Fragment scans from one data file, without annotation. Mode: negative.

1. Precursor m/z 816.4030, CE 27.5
61.9870	100

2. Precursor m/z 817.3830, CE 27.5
59.0125	100
61.9870	67
71.0126	2
89.0234	2
97.0285	2
101.0234	2
125.0236	3
141.0160	58
277.2178	9
359.2220	4
397.1349	12
415.1475	3
419.1198	2
437.1293	5
697.3444	3

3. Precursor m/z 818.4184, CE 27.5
61.9870	100

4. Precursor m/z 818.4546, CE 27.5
61.9870	100

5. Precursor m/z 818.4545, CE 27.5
61.9870	100
289.1811	3
293.2126	4
307.1919	3

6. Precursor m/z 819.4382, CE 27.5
57.0331	2
59.0125	11
71.0125	8
73.0281	3
83.0126	2
85.0282	4
87.0074	2
89.0231	3
101.0231	4
113.0234	2
125.0233	3
135.0439	2
136.0520	29
148.0515	2
149.0596	7
150.0674	4
155.1062	2
164.0834	4
165.0911	26
434.3050	2
449.3264	10
477.3242	2
491.2866	3
495.3315	2
611.3809	3
657.3846	14
658.3899	2
819.4395	100

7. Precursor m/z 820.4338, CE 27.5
61.9870	100

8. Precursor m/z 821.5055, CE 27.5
59.0125	5
61.9870	100
71.0126	5
89.0233	3
96.9589	5
101.0236	3
113.0232	2
121.1013	2
125.0964	2
171.1018	11
185.1172	4
195.1380	8
211.1334	55
212.1371	4
223.1334	4
235.0824	5
251.1654	8
253.0927	17
275.2017	4
291.1966	50
292.2007	4
293.2123	70
294.2156	7
309.2069	10
527.2870	5

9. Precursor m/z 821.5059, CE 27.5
59.0125	6
61.9869	3
71.0126	5
89.0232	3
97.0284	2
101.0231	4
111.0806	3
113.0234	2
161.0448	2
195.1385	11
197.1176	11
211.1334	3
221.1542	2
223.1333	7
235.0813	2
253.0926	29
275.2014	5
291.1966	21
293.2121	100
294.2154	9
309.2070	63
310.2104	5
585.4160	2

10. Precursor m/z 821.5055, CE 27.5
59.0125	7
61.9870	8
71.0125	5
89.0232	3
101.0232	4
111.0804	9
113.0233	3
161.0444	3
169.1223	4
195.1384	8
197.1176	41
198.1209	2
199.1340	2
211.1332	7
223.1333	6
235.0816	2
253.0925	29
275.2015	7
291.1965	20
292.1998	3
293.2121	100
294.2155	10
309.2069	63
310.2105	7
585.4150	2

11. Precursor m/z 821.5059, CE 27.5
59.0125	6
61.9870	7
71.0125	4
89.0231	4
101.0232	5
111.0804	8
113.0231	3
161.0447	3
169.1224	2
195.1385	8
197.1176	33
198.1209	2
199.1336	2
211.1333	6
223.1335	6
235.0815	2
253.0926	29
263.2011	3
275.2014	6
291.1966	11
293.2122	100
294.2155	11
309.2071	51
310.2105	5
585.4164	3

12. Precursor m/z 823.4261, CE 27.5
59.0123	9
61.9870	100
66.0736	5
71.0125	6
98.8624	6
101.0812	5
125.0234	18
151.0392	10
156.9173	6
171.1020	5
179.0346	5
186.9958	5
191.0564	6
193.1795	6
197.1187	7
209.1180	62
211.1340	8
227.1294	12
235.1977	6
253.0925	13
289.0724	19
291.1976	13
309.2068	35
550.9171	7
823.4162	27

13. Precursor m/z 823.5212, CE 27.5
59.0125	9
71.0126	8
73.0282	2
85.0282	9
89.0232	6
97.0282	2
97.0646	2
101.0232	7
113.0234	5
119.0340	2
137.0961	3
161.0446	4
171.1019	24
183.1386	3
211.1335	15
221.1180	3
229.1443	9
235.0820	15
253.0927	31
277.2172	100
278.2206	10
291.1964	7
309.2070	16
327.2176	90
328.2209	8
545.2962	3
563.3082	4
587.4309	3

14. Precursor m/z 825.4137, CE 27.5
59.0125	100
61.9870	9
71.0125	42
73.0282	10
78.9577	7
83.0126	11
85.0281	18
87.0074	6
89.0232	12
101.0230	21
109.0285	7
113.0233	26
116.9274	11
123.0443	7
125.0233	47
137.0234	12
143.0335	7
151.0390	10
167.0341	9
289.0723	17
473.3469	9
617.3918	27
635.4026	48
636.4044	8
653.4133	19
677.4142	20
695.4207	29
737.4276	6

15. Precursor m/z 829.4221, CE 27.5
60.9918	17
61.9870	8
88.0028	2
88.9868	100
89.0232	7

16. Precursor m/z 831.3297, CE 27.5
59.0125	31
71.0125	14
73.0281	8
83.0126	3
85.0282	6
89.0230	3
101.0233	10
113.0233	6
119.0856	2
137.0962	5
319.2278	5
497.2761	6
521.2755	3
539.2859	100
540.2895	16

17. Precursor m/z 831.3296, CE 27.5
59.0125	27
71.0126	12
73.0281	7
83.0126	2
85.0282	5
89.0230	4
99.0439	7
101.0232	8
113.0234	5
125.0234	2
167.1068	4
319.2274	3
479.2633	2
497.2757	5
521.2755	4
539.2860	100
540.2892	15

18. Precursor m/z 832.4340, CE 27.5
61.9870	100

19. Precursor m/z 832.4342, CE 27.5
61.9870	100

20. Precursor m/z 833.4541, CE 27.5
59.0125	10
61.9870	2
71.0125	10
73.0282	2
83.0126	2
85.0282	6
87.0074	3
89.0231	3
101.0232	5
113.0233	3
125.0234	2
149.0603	4
150.0677	36
151.0715	2
163.0755	8
164.0837	7
176.0834	2
178.0991	2
179.1070	18
448.3170	3
463.3438	7
509.3495	2
625.3948	2
653.3902	2
670.3914	2
671.4011	17
672.4045	3
833.4541	100

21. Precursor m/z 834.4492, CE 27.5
61.9870	100
289.1806	2

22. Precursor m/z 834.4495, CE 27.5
61.9870	100

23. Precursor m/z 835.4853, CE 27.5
59.0125	5
61.9870	18
71.0125	5
89.0231	3
101.0232	4
109.0648	7
111.0440	2
111.0805	6
113.0234	2
161.0449	2
169.1226	2
195.1384	3
197.1176	29
211.1334	6
235.0819	3
245.1905	4
253.0926	16
289.1809	100
290.1842	10
291.1965	20
292.2000	2
307.1913	5
309.2070	49
310.2106	5
525.2701	4

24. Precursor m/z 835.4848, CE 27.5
59.0125	6
61.9871	10
71.0126	5
71.0489	2
89.0232	3
101.0232	5
109.0648	8
111.0441	2
111.0804	7
113.0233	2
161.0449	2
169.1221	3
195.1382	2
197.1176	33
211.1335	6
235.0817	3
245.1916	4
253.0927	18
263.2009	3
287.1659	2
289.1810	100
290.1841	10
291.1967	13
293.2124	2
307.1915	6
309.2070	50
310.2110	5
525.2707	4

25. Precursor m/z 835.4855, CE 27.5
59.0125	14
61.9870	21
71.0125	12
89.0231	6
97.0646	6
101.0234	9
111.0805	17
125.0962	6
163.1122	7
169.1229	8
185.1173	6
191.1435	8
197.1177	83
199.1328	5
209.1177	25
211.1335	11
235.0817	5
237.1123	7
245.1908	15
253.0926	35
263.2016	14
289.1809	78
290.1858	7
291.1966	32
307.1914	86
308.1951	8
309.2071	100
310.2104	9

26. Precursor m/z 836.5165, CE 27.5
61.9870	100

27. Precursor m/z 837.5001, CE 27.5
59.0125	12
61.9870	11
71.0124	12
89.0232	9
96.9589	16
101.0231	11
111.0803	11
125.0965	9
171.1024	6
191.1439	7
195.1385	13
197.1176	28
201.1129	15
209.1175	18
211.1337	6
223.1344	9
245.1910	13
253.0925	26
275.2018	9
277.2169	14
289.1809	39
291.1967	62
292.2006	8
293.2122	100
294.2164	6
307.1915	28
309.2068	31
341.1973	6

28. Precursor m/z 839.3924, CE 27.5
59.0125	100
71.0125	58
73.0282	16
83.0126	9
85.0282	22
87.0076	9
89.0232	25
95.0126	8
97.0282	5
101.0232	33
113.0234	34
119.0340	9
125.0234	18
143.0341	6
161.0445	6
343.2847	5
487.3272	14
505.3366	7
631.3698	31
632.3742	8
649.3802	72
650.3842	16
667.3908	26
691.3900	22
692.3965	5
709.4012	47
710.4043	10
751.4139	8

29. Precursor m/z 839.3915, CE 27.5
59.0125	100
71.0125	52
72.9918	4
73.0282	14
83.0126	9
85.0283	21
87.0073	8
89.0231	18
95.0126	4
99.0075	4
101.0232	27
113.0233	31
119.0339	5
125.0235	12
143.0338	5
161.0449	7
343.2851	5
487.3279	15
505.3393	8
547.3449	4
631.3679	25
649.3801	59
650.3806	10
667.3912	19
691.3893	19
709.4015	37
710.4073	7
751.4109	7

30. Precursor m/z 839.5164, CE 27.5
59.0125	6
61.9870	16
71.0126	6
85.0283	6
89.0232	4
97.0647	2
101.0231	5
113.0233	3
161.0444	3
171.1017	16
183.1386	2
195.1384	8
211.1333	14
221.1176	2
223.1334	6
229.1441	10
235.0818	7
253.0926	33
275.2016	5
291.1966	4
293.2122	100
294.2156	8
309.2072	7
327.2175	76
328.2208	6
529.3015	2
563.3072	5
603.4260	4

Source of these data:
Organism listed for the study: Dioscorea bulbifera
Acquired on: Q Exactive
Dataset: Reference metabolome of Dioscorea bulbifera, several tissues, redundant spectra removed
